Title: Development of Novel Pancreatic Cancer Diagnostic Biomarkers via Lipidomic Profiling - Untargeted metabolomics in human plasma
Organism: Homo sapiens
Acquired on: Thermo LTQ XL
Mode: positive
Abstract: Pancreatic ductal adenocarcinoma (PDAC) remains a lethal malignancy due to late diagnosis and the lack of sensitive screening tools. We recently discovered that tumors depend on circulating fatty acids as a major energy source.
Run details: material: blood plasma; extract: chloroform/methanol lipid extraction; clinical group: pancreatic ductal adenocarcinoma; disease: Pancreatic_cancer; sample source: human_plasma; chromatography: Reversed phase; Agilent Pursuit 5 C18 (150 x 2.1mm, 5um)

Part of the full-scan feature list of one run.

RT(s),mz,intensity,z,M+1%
188,295.225,7.4e5,-,-
188,260.192,5.8e5,-,-
190,288.288,1.6e6,-,-
191,283.189,8.9e5,-,-
192,290.283,3.5e6,-,-
193,273.205,8.3e5,-,-
194,287.220,1.6e7,1,17
195,199.168,1.9e7,1,13
195,111.116,4.0e6,-,-
195,304.247,1.1e7,1,18
195,309.202,9.9e6,1,16
199,247.225,7.4e5,-,-
200,281.171,8.4e5,-,-
200,260.192,5.5e5,-,-
200,145.016,3.7e5,-,-
201,329.257,7.7e5,-,-
201,83.046,4.1e5,-,-
202,185.116,3.5e5,-,-
202,303.230,4.4e5,-,-
203,62.068,3.9e5,-,-
203,149.116,3.8e5,-,-
206,121.121,3.0e7,-,-
206,157.083,4.0e5,-,-
208,468.306,1.0e6,-,-
208,542.321,9.0e5,-,-
210,195.035,3.7e5,-,-
211,301.215,1.5e6,-,-
211,323.197,9.1e5,-,-
211,318.241,6.5e5,-,-
211,309.202,4.9e5,-,-
211,285.241,4.9e5,-,-
211,304.247,4.0e5,-,-
211,303.230,9.8e5,-,-
211,316.319,4.1e5,-,-
212,343.223,5.9e5,-,-
216,494.322,1.9e6,1,24
216,516.303,3.5e5,-,-
216,83.046,3.6e5,-,-
217,149.116,3.1e5,-,-
219,121.121,2.7e7,-,-
220,228.231,9.2e5,-,-
222,568.337,1.2e6,1,33
224,544.337,2.7e6,1,31
224,482.322,4.5e5,-,-
226,520.337,8.0e6,1,27
226,200.200,7.5e5,-,-
226,542.319,6.8e5,-,-
228,303.231,5.8e6,1,19
228,325.212,1.5e6,-,-
228,320.257,1.2e6,-,-
228,285.220,9.4e5,-,-
228,267.209,6.3e5,-,-
231,281.171,4.1e5,-,-
231,260.192,4.2e5,-,-
232,344.257,4.0e6,1,25
232,327.230,2.8e6,1,22
232,349.212,1.6e6,-,-
233,316.319,9.0e5,-,-
235,546.352,4.6e5,-,-
238,496.337,2.8e7,1,26
239,518.319,1.3e6,1,26
239,115.286,3.9e5,-,-
241,280.262,1.5e6,-,-
241,199.168,2.9e5,-,-
242,242.246,6.3e5,-,-
243,522.353,8.3e6,1,28
245,544.335,8.5e5,-,-
246,355.282,5.9e5,-,-
246,372.309,1.9e6,-,-
246,377.264,1.1e6,-,-
247,214.252,6.0e5,-,-
248,480.343,2.6e6,1,25
248,325.309,1.6e6,-,-
249,343.319,8.8e5,-,-
249,365.301,4.8e5,-,-
250,256.262,8.6e6,1,18
250,278.244,8.8e5,-,-
251,510.353,1.8e6,-,-
254,482.358,2.4e6,1,23
256,282.278,1.9e7,1,20
256,304.260,3.2e6,1,19
256,228.231,8.0e6,1,16
256,270.278,6.4e5,-,-
257,346.273,1.2e6,-,-
258,353.264,7.4e5,-,-
258,525.372,5.9e5,-,-
258,508.374,9.2e5,-,-
258,230.247,8.8e5,-,-
261,283.273,2.4e6,-,-
261,260.192,4.0e5,-,-
261,379.280,9.9e5,-,-
261,357.298,5.1e5,-,-
262,374.325,1.5e6,-,-
263,524.368,1.3e7,1,30
263,546.351,6.3e6,1,29
265,199.168,2.9e5,-,-
268,298.309,1.6e6,1,20
269,318.314,5.2e5,-,-
270,316.319,4.4e5,-,-
270,260.192,3.5e5,-,-
271,242.247,2.6e6,-,-
271,270.278,5.6e6,1,19
271,292.260,4.1e5,-,-
273,281.171,3.2e5,-,-
277,284.293,9.3e6,1,19
277,306.275,4.5e6,-,-
277,381.295,6.3e5,-,-
279,413.264,7.9e6,1,24
279,391.282,2.3e7,1,27
279,279.158,9.0e5,-,-
280,149.022,1.2e6,-,-
281,473.316,1.6e6,-,-
281,310.309,1.9e7,1,21
281,332.291,6.8e6,1,21
281,371.314,3.7e6,-,-
282,381.296,1.7e6,-,-
282,376.341,1.1e6,-,-
283,312.325,2.9e6,-,-
284,298.309,6.7e5,-,-
285,104.114,4.9e5,-,-
285,256.262,2.5e7,1,19
285,284.293,3.7e5,-,-
288,336.324,1.5e6,1,22
289,311.304,3.0e6,1,18
289,199.168,2.8e5,-,-
289,135.101,6.0e5,-,-
289,195.035,3.3e5,-,-
292,282.278,2.3e5,-,-
293,260.192,3.4e5,-,-
294,281.171,2.9e5,-,-
294,325.308,2.9e5,-,-
294,324.324,2.5e5,-,-
295,326.340,2.7e6,1,23
297,157.082,1.8e5,-,-
298,270.278,3.3e6,1,19
299,774.562,3.1e5,-,-
300,298.309,5.4e6,1,20
300,320.291,6.6e5,-,-
302,352.356,2.4e5,-,-
303,282.277,2.3e5,-,-
307,360.322,3.7e6,1,25
307,457.339,2.0e6,-,-
307,424.340,5.1e5,-,-
308,338.340,2.4e7,1,24
308,675.674,7.5e5,-,-
309,435.358,1.2e7,1,27
309,323.233,1.1e6,-,-
309,98.984,6.0e5,-,-
313,340.355,3.0e6,1,25
315,284.293,2.8e7,1,20
315,445.365,5.5e5,-,-
317,368.387,2.5e5,-,-
318,298.309,1.4e6,1,19
319,366.321,1.9e5,-,-
320,391.282,1.8e5,-,-
320,338.341,1.8e5,-,-
320,279.158,1.5e5,-,-
323,135.101,5.3e5,-,-
324,104.114,3.3e5,-,-
328,466.532,4.4e5,-,-
328,185.104,1.5e5,-,-
329,149.116,2.0e5,-,-
329,308.293,4.9e5,-,-
333,312.325,4.1e5,-,-
334,429.370,2.5e6,1,30
334,431.350,8.0e5,-,-
334,260.192,3.0e5,-,-
334,469.363,2.8e5,-,-
336,396.418,5.7e5,-,-
337,340.356,1.1e6,-,-
338,366.371,1.1e6,1,26
338,326.340,2.8e5,-,-
341,675.541,7.1e5,1,41
344,185.109,1.5e5,-,-
345,322.309,1.5e5,-,-
345,391.282,1.3e5,-,-
348,185.092,1.8e5,-,-
349,701.556,1.0e6,1,41
349,312.325,2.4e5,-,-
350,396.418,4.2e5,-,-
352,157.083,2.5e5,-,-
352,276.216,1.4e5,-,-
353,185.101,2.0e5,-,-
354,442.352,6.8e5,1,26
354,281.171,4.1e5,-,-
354,195.035,3.5e5,-,-
354,391.282,1.7e5,-,-
354,143.045,1.4e5,-,-
355,429.370,3.3e5,-,-
358,407.383,2.3e5,-,-
359,689.557,4.6e5,1,45
360,185.099,2.0e5,-,-
361,209.051,3.6e5,-,-
361,83.046,1.8e5,-,-
362,756.551,1.7e5,-,-
367,780.551,5.0e5,1,51
369,199.168,1.7e5,-,-
369,445.366,1.8e5,-,-
370,424.449,7.0e5,-,-
371,242.283,1.5e5,-,-
372,680.477,2.4e5,-,-
372,782.565,1.8e5,-,-
372,756.549,1.6e5,-,-
374,663.450,1.1e6,1,49
374,400.340,2.0e5,-,-
376,703.571,3.2e6,1,42
380,806.565,5.2e5,1,51
383,185.104,7.8e4,-,-
383,149.116,7.2e4,-,-
383,729.587,1.6e5,-,-
383,732.550,9.1e4,-,-
388,782.567,8.8e5,1,46
389,445.365,8.9e4,-,-
391,808.581,7.3e4,-,-
394,758.566,1.2e6,1,44
398,149.116,9.3e4,-,-
402,281.171,1.4e5,-,-
403,242.283,4.9e5,-,-
403,209.051,2.5e5,-,-
403,195.035,2.1e5,-,-
403,185.092,1.8e5,-,-
403,430.374,1.7e5,-,-
403,379.352,1.7e6,1,21
403,143.045,1.2e5,-,-
408,429.370,5.9e5,-,-
410,784.581,1.8e6,1,48
411,792.586,3.5e5,-,-
411,796.581,2.4e5,-,-
412,452.480,9.8e5,1,34
412,810.596,4.5e5,-,-
412,115.259,2.9e5,-,-
413,369.349,4.3e6,1,28
413,742.570,9.8e5,1,46
413,367.334,3.2e5,-,-
415,61.064,3.2e6,-,-
415,768.587,2.0e6,1,46
415,772.581,4.5e5,-,-
415,426.355,1.0e6,-,-
417,258.278,1.5e6,-,-
417,281.171,2.2e5,-,-
418,185.092,1.7e5,-,-
420,731.602,4.8e5,1,43
421,834.597,1.5e5,-,-
426,760.582,9.7e5,1,44
432,811.600,2.5e5,-,-
433,810.596,5.5e5,-,-
440,786.598,7.6e5,1,48
449,258.278,1.8e6,1,17
450,391.282,1.4e5,-,-
450,199.168,1.3e5,-,-
451,185.097,2.6e5,-,-
456,812.614,4.3e5,1,47
460,369.350,2.2e5,-,-
462,480.512,1.5e6,1,33
463,157.083,2.3e5,-,-
463,636.553,2.5e5,-,-
468,199.168,1.4e5,-,-
468,391.282,1.8e5,-,-
469,195.035,3.2e5,-,-
469,276.215,1.7e5,-,-
469,149.116,1.6e5,-,-
474,759.633,4.4e5,1,45
474,785.649,2.4e5,-,-
476,157.061,1.7e5,-,-
477,115.014,2.0e5,-,-
477,421.399,1.6e5,-,-
478,100.998,1.5e5,-,-
480,788.613,3.9e5,1,50
489,811.665,5.1e5,1,50
497,638.569,1.9e5,-,-
497,149.116,1.4e5,-,-
497,276.215,1.7e5,-,-
499,612.554,2.3e5,-,-
499,313.272,1.7e5,-,-
500,391.282,2.1e5,-,-
505,638.568,1.7e5,-,-
506,799.666,1.7e5,-,-
507,183.100,2.6e5,-,-
508,149.116,1.4e5,-,-
508,568.470,1.5e5,-,-
509,369.349,5.6e5,-,-
512,115.014,1.8e5,-,-
515,104.114,1.6e5,-,-
518,272.293,2.5e5,-,-
521,508.543,1.3e6,-,-
521,157.082,3.5e5,-,-
523,509.545,4.8e5,-,-
528,466.496,2.2e5,-,-
531,171.098,1.4e5,-,-
533,276.215,1.5e5,-,-
537,787.665,2.1e5,1,49
538,813.682,4.3e5,1,49
547,157.061,2.3e5,-,-
547,115.014,2.3e5,-,-
547,100.998,1.9e5,-,-
550,282.174,1.6e5,-,-
560,104.114,1.8e5,-,-
561,463.445,1.2e6,1,25
567,276.215,1.6e5,-,-
568,730.631,2.0e5,-,-
570,369.349,4.9e5,-,-
572,391.282,2.0e5,-,-
573,149.116,1.6e5,-,-
576,157.061,2.5e5,-,-
576,100.998,2.2e5,-,-
576,115.014,2.9e5,-,-
591,260.192,2.8e5,-,-
591,391.282,2.3e5,-,-
599,536.573,4.2e5,-,-
605,270.314,2.4e6,-,-
607,271.317,4.3e5,-,-
616,286.309,5.9e6,1,18
622,495.567,2.6e5,-,-
627,260.192,2.1e5,-,-
633,494.564,7.2e5,-,-
633,100.998,2.7e5,-,-
635,157.061,2.7e5,-,-
644,260.192,2.8e5,-,-
653,157.061,2.1e5,-,-
653,100.998,2.1e5,-,-
673,293.210,2.1e5,-,-
684,226.950,1.8e5,-,-
685,100.998,1.9e5,-,-
686,258.278,6.2e5,-,-
690,100.998,1.9e5,-,-
693,226.950,2.1e5,-,-
694,157.061,2.0e5,-,-
702,157.061,2.0e5,-,-
702,100.998,2.0e5,-,-
703,367.334,4.2e5,-,-
715,522.558,3.9e5,-,-
724,157.061,2.1e5,-,-
734,157.061,2.1e5,-,-
751,367.334,1.8e6,-,-
751,369.349,1.0e6,1,32
751,279.230,2.3e5,-,-
753,687.567,1.9e5,-,-
754,368.337,4.7e5,-,-
786,282.174,2.2e5,-,-
791,690.615,2.2e5,-,-
798,260.192,2.6e5,-,-
804,157.061,2.7e5,-,-
805,282.174,2.2e5,-,-
823,663.568,4.8e5,-,-
823,295.225,4.8e5,-,-
825,157.066,3.2e5,-,-
825,686.554,2.5e5,-,-
826,685.550,5.0e5,-,-
842,282.174,2.2e5,-,-
850,533.524,8.0e5,1,32
851,550.589,2.8e5,-,-
862,115.014,3.8e5,-,-
862,100.998,3.1e5,-,-
864,143.045,7.9e5,-,-
864,157.061,3.4e5,-,-
865,185.092,1.2e6,-,-
865,353.264,2.0e5,-,-
867,83.046,7.9e5,-,-
867,90.976,3.7e5,-,-
872,226.950,6.4e5,-,-
872,282.174,2.4e5,-,-
879,281.171,1.7e6,-,-
879,171.098,3.3e5,-,-
886,671.571,3.9e5,-,-
886,666.615,3.7e5,-,-
891,90.976,2.2e5,-,-
892,260.192,2.6e5,-,-
897,157.067,2.3e5,-,-
898,195.035,2.4e5,-,-
907,369.349,1.0e6,-,-
916,370.353,3.3e5,-,-
928,370.353,1.8e5,-,-
942,226.950,6.6e5,-,-
942,90.976,2.8e5,-,-
959,391.282,1.9e5,-,-
974,157.061,2.8e5,-,-
976,282.174,1.9e5,-,-
982,391.282,2.1e5,-,-
982,282.174,2.0e5,-,-
1002,391.282,2.0e5,-,-
1009,522.595,3.4e5,-,-
1018,561.555,2.2e5,-,-
1023,209.051,8.6e5,-,-
1032,438.501,3.2e5,-,-
1039,195.035,5.5e5,-,-
1053,226.950,4.4e6,-,-
1053,158.963,3.3e6,-,-
1055,294.937,8.3e5,-,-
1055,83.046,4.6e6,-,-
1055,90.976,3.0e6,-,-
1056,362.924,6.2e5,-,-
1057,157.082,1.1e6,-,-
1062,220.933,5.1e5,-,-
1064,152.946,5.8e5,-,-
1066,274.974,1.6e6,-,-
1067,205.073,1.8e7,1,7
1067,145.016,1.5e7,-,-
1067,189.096,1.0e7,1,12
1067,191.022,2.9e6,-,-
1067,177.042,1.7e6,-,-
